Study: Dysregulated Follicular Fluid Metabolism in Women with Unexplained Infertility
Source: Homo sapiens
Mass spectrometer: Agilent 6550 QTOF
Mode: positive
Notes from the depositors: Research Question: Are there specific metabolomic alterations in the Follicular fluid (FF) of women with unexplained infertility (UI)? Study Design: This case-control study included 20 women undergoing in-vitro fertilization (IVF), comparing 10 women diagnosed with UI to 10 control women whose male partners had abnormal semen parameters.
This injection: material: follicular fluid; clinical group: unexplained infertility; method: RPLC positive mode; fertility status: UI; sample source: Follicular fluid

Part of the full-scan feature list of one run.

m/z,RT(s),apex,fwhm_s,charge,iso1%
207.059,1340,3.8e2,34,-,-
258.925,1340,3.4e2,11,-,-
107.084,1342,9.6e2,32,-,-
161.069,1342,8.3e2,199,-,-
225.107,1342,4.6e2,22,-,-
103.954,1342,4.2e2,30,-,-
128.960,1342,4.0e2,24,-,-
101.032,1346,5.0e2,15,-,-
241.953,1346,4.2e2,25,-,-
204.885,1346,3.4e2,23,-,-
340.353,1346,3.4e2,14,-,-
235.202,1346,3.2e2,15,-,-
159.065,1349,7.5e2,15,-,-
117.068,1349,6.3e2,19,-,-
313.210,1349,4.2e2,17,-,-
141.099,1349,3.4e2,24,-,-
269.060,1349,3.1e2,17,-,-
194.923,1349,2.9e2,21,-,-
243.949,1349,2.7e2,25,-,-
171.060,1350,6.4e2,20,-,-
255.228,1350,5.0e2,44,-,-
261.128,1350,4.7e2,33,-,-
122.095,1350,4.2e2,44,-,-
211.129,1350,3.3e2,12,-,-
161.092,1352,5.3e2,37,-,-
249.980,1352,3.1e2,16,-,-
199.091,1354,8.3e2,23,-,-
190.067,1354,5.2e2,15,-,-
102.053,1354,5.1e2,16,-,-
297.238,1354,5.0e2,51,-,-
221.021,1354,3.9e2,16,-,-
132.119,1354,3.5e2,16,-,-
189.087,1354,3.2e2,21,-,-
358.870,1354,2.7e2,12,-,-
130.994,1358,1.3e3,20,-,-
181.013,1358,8.6e2,59,-,-
201.100,1358,6.3e2,38,-,-
194.856,1358,5.3e2,47,-,-
241.048,1358,5.2e2,22,-,-
326.958,1358,3.8e2,13,-,-
244.866,1358,3.7e2,19,-,-
164.068,1358,3.7e2,21,-,-
128.104,1358,3.5e2,24,-,-
249.107,1358,3.1e2,24,-,-
148.000,1358,2.9e2,18,-,-
343.962,1358,2.6e2,25,-,-
143.068,1361,6.8e2,25,-,-
146.088,1361,4.6e2,41,-,-
248.981,1361,4.0e2,20,-,-
304.906,1361,3.4e2,18,-,-
378.935,1361,3.2e2,17,-,-
136.020,1362,3.7e2,29,-,-
123.005,1362,3.3e2,23,-,-
160.093,1363,3.4e2,37,-,-
137.035,1365,1.2e3,24,-,-
146.069,1365,8.4e2,19,-,-
165.124,1365,4.7e2,30,-,-
223.129,1365,3.6e2,32,-,-
150.052,1369,7.4e2,19,-,-
165.061,1369,6.8e2,34,-,-
203.048,1369,5.2e2,14,-,-
197.113,1369,3.4e2,13,-,-
212.066,1371,4.3e2,19,-,-
